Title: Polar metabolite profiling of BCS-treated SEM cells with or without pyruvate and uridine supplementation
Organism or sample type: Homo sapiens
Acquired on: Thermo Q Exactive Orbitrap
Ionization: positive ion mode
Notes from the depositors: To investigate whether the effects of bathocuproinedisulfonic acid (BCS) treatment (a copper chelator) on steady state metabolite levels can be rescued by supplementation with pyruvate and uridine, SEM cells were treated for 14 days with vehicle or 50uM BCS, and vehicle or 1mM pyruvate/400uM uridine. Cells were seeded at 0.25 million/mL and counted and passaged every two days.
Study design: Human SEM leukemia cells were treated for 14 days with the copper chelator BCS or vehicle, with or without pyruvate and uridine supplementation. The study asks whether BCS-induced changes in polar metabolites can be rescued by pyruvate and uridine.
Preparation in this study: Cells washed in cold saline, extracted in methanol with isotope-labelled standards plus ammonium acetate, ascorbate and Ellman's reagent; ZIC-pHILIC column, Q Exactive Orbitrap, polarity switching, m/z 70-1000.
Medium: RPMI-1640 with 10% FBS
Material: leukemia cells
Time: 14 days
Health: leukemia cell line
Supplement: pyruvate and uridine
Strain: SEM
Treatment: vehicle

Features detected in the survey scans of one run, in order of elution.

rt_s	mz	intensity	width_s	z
107	646.252	3.0e5	6	-
107	721.500	2.9e5	7	-
107	722.504	2.5e5	9	-
107	415.272	2.4e5	9	-
107	83.616	2.3e5	10	-
107	85.505	2.3e5	6	-
107	82.950	2.3e5	10	-
108	880.579	6.1e5	7	1
108	716.516	6.0e5	12	1
108	89.953	6.0e5	6	-
108	702.535	4.7e5	9	-
108	462.965	4.2e5	9	-
108	92.732	4.1e5	6	-
108	884.605	3.4e5	13	-
108	429.286	3.4e5	7	-
108	89.617	3.1e5	6	-
108	774.534	2.7e5	7	-
108	740.550	2.7e5	6	-
108	371.313	2.6e5	6	-
108	85.841	2.3e5	6	-
108	82.727	2.2e5	10	-
108	93.068	2.1e5	7	-
110	81.505	5.8e5	9	-
110	742.567	5.2e5	9	-
110	87.509	3.8e5	6	-
110	92.508	3.7e5	6	-
110	82.951	3.5e5	10	-
110	449.147	3.0e5	6	-
110	92.956	3.0e5	10	-
110	733.585	2.9e5	16	-
110	81.392	2.8e5	15	-
110	221.116	2.7e5	15	-
110	866.652	2.6e5	6	-
110	85.397	2.4e5	7	-
110	81.169	2.3e5	7	-
110	150.026	2.2e5	7	-
111	87.397	5.9e5	15	-
111	87.175	5.6e5	9	-
111	870.986	5.4e5	6	-
111	425.009	5.4e5	6	-
111	678.498	5.4e5	7	1
111	820.577	5.2e5	10	1
111	84.731	4.5e5	12	-
111	305.246	4.3e5	12	-
111	82.955	3.9e5	10	-
111	90.289	3.7e5	9	-
111	338.340	3.7e5	16	-
111	81.617	3.5e5	10	-
111	728.516	3.2e5	13	-
111	303.230	3.1e5	12	-
111	84.730	2.9e5	6	-
111	78.503	2.8e5	10	-
111	83.062	2.7e5	7	-
111	88.288	2.5e5	12	-
111	81.617	2.1e5	9	-
111	87.846	1.6e5	10	-
113	406.997	3.9e5	7	-
113	275.112	3.8e5	7	-
113	352.319	3.8e5	18	-
113	810.671	3.1e5	12	-
113	84.283	3.1e5	10	-
113	728.550	3.0e5	10	-
113	354.334	2.9e5	12	-
114	184.069	3.9e5	15	-
114	331.000	3.4e5	9	-
116	530.286	5.8e5	9	-
116	815.688	5.8e5	30	-
116	811.661	5.7e5	9	-
116	319.224	5.6e5	9	-
116	162.076	5.1e5	9	-
116	306.124	5.0e5	9	-
116	749.574	4.7e5	13	-
116	308.278	4.0e5	10	-
116	265.179	3.7e5	10	-
116	90.177	3.3e5	7	-
116	359.147	3.1e5	12	-
116	890.652	2.9e5	16	-
116	397.176	2.8e5	7	-
116	98.984	2.4e5	10	-
116	233.153	2.4e5	7	-
116	269.174	2.4e5	10	-
117	106.013	5.7e5	7	-
117	354.246	4.9e5	7	-
117	717.583	4.5e5	13	-
117	368.261	4.4e5	9	-
117	377.176	4.4e5	10	-
117	101.059	4.2e5	15	-
117	353.076	4.1e5	7	-
117	78.285	3.6e5	10	-
117	277.236	3.5e5	7	-
117	243.182	3.2e5	10	-
117	842.650	3.0e5	9	-
117	78.172	1.5e5	10	-
119	193.158	5.1e5	10	-
119	689.550	5.0e5	12	-
119	279.179	5.0e5	6	-
119	278.093	4.8e5	7	-
119	749.613	4.4e5	21	-
119	290.170	4.3e5	6	-
119	370.277	4.0e5	9	-
119	225.195	3.6e5	9	-
119	195.137	3.5e5	13	-
119	324.236	3.4e5	6	-
119	269.137	3.1e5	7	-
119	155.106	2.7e5	27	-
119	541.145	2.6e5	12	-
119	269.210	2.3e5	15	-
120	326.252	5.9e5	7	-
120	209.153	5.8e5	13	-
120	211.169	5.6e5	10	-
120	191.164	5.0e5	9	-
120	117.091	4.4e5	9	-
120	235.153	4.3e5	7	-
120	167.106	4.1e5	9	-
120	255.158	3.9e5	7	-
120	165.054	3.6e5	7	-
120	316.210	2.9e5	6	-
120	502.291	2.9e5	9	-
120	272.185	2.7e5	10	-
120	256.153	2.7e5	7	-
120	115.075	2.1e5	25	-
120	256.226	1.7e5	13	-
120	109.101	1.6e5	18	-
120	288.289	1.6e5	10	-
122	487.097	4.5e5	12	-
122	972.724	4.0e5	21	1
122	123.080	3.9e5	21	-
122	315.226	3.5e5	10	-
122	482.322	3.4e5	10	-
122	249.169	2.8e5	6	-
122	185.117	2.5e5	7	-
122	211.132	2.4e5	16	-
122	480.306	1.6e5	7	-
122	90.091	1.6e5	86	-
122	243.158	1.5e5	6	-
122	838.550	1.5e5	12	-
122	466.327	1.4e5	6	-
123	207.158	4.8e5	9	-
123	91.053	3.5e5	7	-
123	173.080	3.5e5	7	-
123	200.164	3.4e5	12	-
123	113.059	3.3e5	6	-
123	153.090	3.0e5	12	-
123	464.280	2.8e5	7	-
123	312.237	2.8e5	7	-
123	219.122	2.8e5	7	-
123	234.133	2.7e5	12	-
123	225.148	2.7e5	13	-
123	175.148	2.6e5	18	-
123	397.303	2.3e5	6	-
123	171.101	2.2e5	7	-
123	300.226	2.2e5	7	-
123	500.302	1.9e5	6	-
123	544.339	1.8e5	6	-
123	151.111	1.8e5	18	-
123	285.216	1.5e5	7	-
123	508.374	1.5e5	10	-
123	175.132	1.5e5	10	-
123	179.142	1.3e5	6	-
123	340.209	1.2e5	18	-
125	352.130	4.8e5	7	-
125	241.169	4.6e5	9	-
125	393.157	4.5e5	7	-
125	220.132	4.5e5	9	-
125	114.037	3.9e5	7	-
125	233.078	3.6e5	6	-
125	517.329	2.9e5	9	-
125	373.059	2.9e5	7	-
125	510.389	2.8e5	7	-
125	285.093	2.6e5	13	-
125	139.075	2.3e5	12	-
125	210.148	2.1e5	15	-
125	136.112	2.0e5	110	-
125	169.122	1.8e5	10	-
125	241.143	1.8e5	6	-
125	307.110	1.3e5	6	-
126	240.195	5.3e5	9	-
126	258.205	4.8e5	7	-
126	281.195	4.8e5	7	-
126	252.059	3.3e5	7	-
126	117.054	2.6e5	6	-
126	608.383	2.1e5	9	-
126	288.216	2.1e5	12	-
126	186.148	1.9e5	10	-
126	494.322	1.7e5	7	-
126	223.180	1.7e5	9	-
126	298.220	1.6e5	6	-
126	168.138	1.2e5	22	-
126	178.158	1.2e5	18	-
126	177.127	1.1e5	19	-
128	564.355	3.9e5	9	-
128	230.117	3.0e5	7	-
128	191.127	3.0e5	6	-
128	169.085	2.2e5	16	-
128	274.200	2.1e5	12	-
128	341.996	2.0e5	6	-
128	286.211	1.9e5	7	-
128	371.324	1.9e5	9	-
128	286.200	1.7e5	13	-
128	281.138	1.3e5	16	-
129	816.695	2.3e5	25	-
129	310.109	1.8e5	9	-
129	974.738	1.7e5	16	-
129	230.138	1.6e5	18	-
129	482.358	1.5e5	7	-
129	193.122	1.4e5	12	-
129	513.113	1.4e5	6	-
129	224.164	1.0e5	24	-
131	269.099	5.2e5	119	-
131	294.154	4.9e5	7	-
131	183.101	4.0e5	10	-
131	274.273	3.8e5	13	-
131	173.132	3.6e5	7	-
131	202.179	3.0e5	9	-
131	395.992	2.7e5	7	-
131	345.283	2.6e5	7	-
131	191.142	2.6e5	9	-
131	253.104	2.5e5	106	-
131	282.145	2.5e5	6	-
131	230.247	2.4e5	7	-
131	252.097	2.2e5	6	-
131	346.154	2.1e5	10	-
131	413.019	2.1e5	7	-
131	174.112	1.9e5	25	-
131	347.252	1.9e5	6	-
131	149.117	1.5e5	9	-
131	185.128	1.4e5	103	-
131	147.091	1.2e5	51	-
131	779.569	1.0e5	7	-
132	245.174	5.3e5	7	-
132	238.044	4.0e5	7	-
132	277.127	3.8e5	6	-
132	138.127	3.7e5	7	-
132	124.112	3.6e5	6	-
132	227.177	3.3e5	6	-
132	179.091	2.7e5	6	-
132	414.297	2.7e5	9	-
132	190.158	2.5e5	6	-
132	247.087	2.4e5	9	-
132	491.038	1.9e5	7	-
132	72.044	1.8e5	9	-
132	150.091	1.7e5	6	-
132	254.159	1.7e5	7	-
132	150.127	1.6e5	72	-
132	83.085	1.5e5	9	-
132	300.288	1.5e5	12	-
132	269.185	1.1e5	6	-
132	111.091	1.0e5	7	-
134	223.153	5.1e5	7	-
134	432.308	3.9e5	9	-
134	450.319	3.8e5	9	-
134	517.119	3.6e5	7	-
134	164.073	2.7e5	6	-
134	151.050	2.1e5	6	-
134	499.097	1.9e5	7	-
134	158.117	1.8e5	13	-
134	647.453	1.6e5	134	-
134	166.122	1.4e5	15	-
134	154.122	1.3e5	19	-
134	73.064	1.1e5	7	-
134	260.148	1.1e5	9	-
135	165.102	3.8e5	9	-
135	229.190	1.6e5	6	-
135	158.096	1.5e5	6	-
137	327.199	3.7e5	6	-
137	165.112	3.3e5	7	-
137	219.112	2.8e5	7	-
137	155.117	2.1e5	6	-
137	481.048	1.5e5	6	-
137	253.164	1.4e5	12	-
137	132.102	1.2e5	87	-
137	197.117	1.1e5	21	-
137	91.054	7.3e4	68	-
138	233.124	5.9e5	6	-
138	251.175	5.7e5	7	-
138	451.060	5.1e5	6	-
138	313.966	5.0e5	6	-
138	179.127	4.5e5	9	-
138	219.056	3.9e5	6	-
138	357.236	3.7e5	6	-
138	518.003	2.9e5	6	-
138	156.080	2.6e5	10	-
138	167.143	2.4e5	6	-
138	161.092	2.4e5	6	-
138	200.128	2.3e5	16	-
138	152.107	2.2e5	10	-
138	144.138	2.1e5	24	-
138	149.132	2.0e5	6	-
138	298.163	2.0e5	10	-
138	142.122	1.7e5	24	-
138	202.086	1.7e5	6	-
138	198.112	1.7e5	18	-
138	259.201	1.6e5	6	-
138	168.101	1.6e5	12	-
138	128.143	1.6e5	105	-
138	126.091	1.4e5	10	-
138	181.085	1.3e5	9	-
138	151.075	1.1e5	6	-
138	160.075	1.0e5	7	-
138	313.174	1.0e5	85	-
138	359.179	9.4e4	7	-
138	159.185	7.6e4	82	-
140	174.148	5.4e5	7	-
140	310.247	5.4e5	6	-
140	243.098	5.4e5	6	-
140	260.185	5.3e5	9	-
140	170.153	5.0e5	9	-
140	453.341	3.8e5	6	-
140	485.082	3.6e5	6	-
140	265.164	3.3e5	6	-
140	130.086	2.9e5	15	-
140	322.101	2.9e5	4	-
140	186.112	2.7e5	9	-
140	209.138	2.5e5	13	-
140	156.138	2.4e5	15	-
140	135.116	2.2e5	9	-
140	246.169	2.1e5	7	-
140	185.117	2.0e5	6	-
140	124.063	1.9e5	6	-
140	223.132	1.9e5	22	-
140	227.211	1.8e5	24	-
140	151.086	1.7e5	9	-
140	194.117	1.7e5	99	-
140	153.127	1.7e5	9	-
140	153.102	1.6e5	13	-
140	227.127	1.6e5	24	-
140	137.059	1.5e5	6	-
140	113.107	1.5e5	97	-
140	156.101	1.5e5	41	-
140	140.107	1.4e5	13	-
140	347.082	1.4e5	6	-
140	123.091	1.3e5	32	-
140	141.091	1.2e5	21	-
140	171.101	1.1e5	12	-
140	128.070	1.1e5	90	-
140	125.096	1.0e5	7	-
140	311.184	8.5e4	10	-
140	182.117	8.4e4	10	-
140	533.441	8.1e4	44	-
140	383.215	8.1e4	109	-
141	177.112	5.8e5	10	-
141	341.168	4.8e5	4	-
141	242.174	4.7e5	6	-
141	367.003	4.7e5	6	-
141	470.066	3.8e5	7	-
141	437.044	2.3e5	4	-
141	226.143	2.0e5	4	-
141	568.988	1.8e5	6	-
141	244.154	1.8e5	21	-
141	191.091	1.8e5	4	-
141	125.107	1.7e5	7	-
141	129.102	1.5e5	100	-
141	334.182	1.5e5	6	-
141	340.257	1.5e5	4	-
141	130.122	1.5e5	16	-
141	136.075	1.3e5	16	-
141	166.086	1.2e5	18	-
141	119.089	1.0e5	85	-
141	228.122	9.1e4	36	-
143	263.081	3.8e5	15	-
143	184.133	3.6e5	10	-
143	183.112	3.5e5	14	-
143	283.029	2.6e5	18	-
143	213.087	2.3e5	14	-
143	160.133	1.4e5	22	-
143	211.045	1.1e5	18	-
144	250.987	3.6e5	88	-
144	231.169	1.4e5	17	-
144	290.093	8.6e4	14	-
146	87.623	1.5e5	26	-
147	139.123	1.9e5	18	-
149	261.047	1.1e5	14	-
149	286.055	7.7e4	8	-
149	79.021	5.1e4	30	-
149	297.179	4.1e4	8	-
150	139.086	2.6e5	17	-
150	190.097	1.1e5	11	-
150	314.179	8.7e4	12	-
150	112.075	6.1e4	57	-
150	199.071	5.4e4	9	-
150	173.128	5.0e4	11	-
150	210.112	3.9e4	14	-
152	256.092	3.2e5	15	-
152	121.076	2.9e5	9	-
152	270.096	1.2e5	15	-
152	227.175	1.2e5	21	-
152	250.050	9.4e4	26	-
152	221.055	8.9e4	14	-
152	158.081	6.8e4	65	-
152	187.144	6.3e4	15	-
152	205.190	4.8e4	14	-
153	173.201	4.7e5	122	1
153	247.166	4.1e5	30	-
153	214.107	4.0e5	17	1
153	181.026	3.6e5	12	-
153	124.075	3.0e5	12	-
153	222.052	1.1e5	12	-
153	160.075	6.9e4	9	-
153	360.361	5.0e4	26	-
153	280.161	4.3e4	12	-
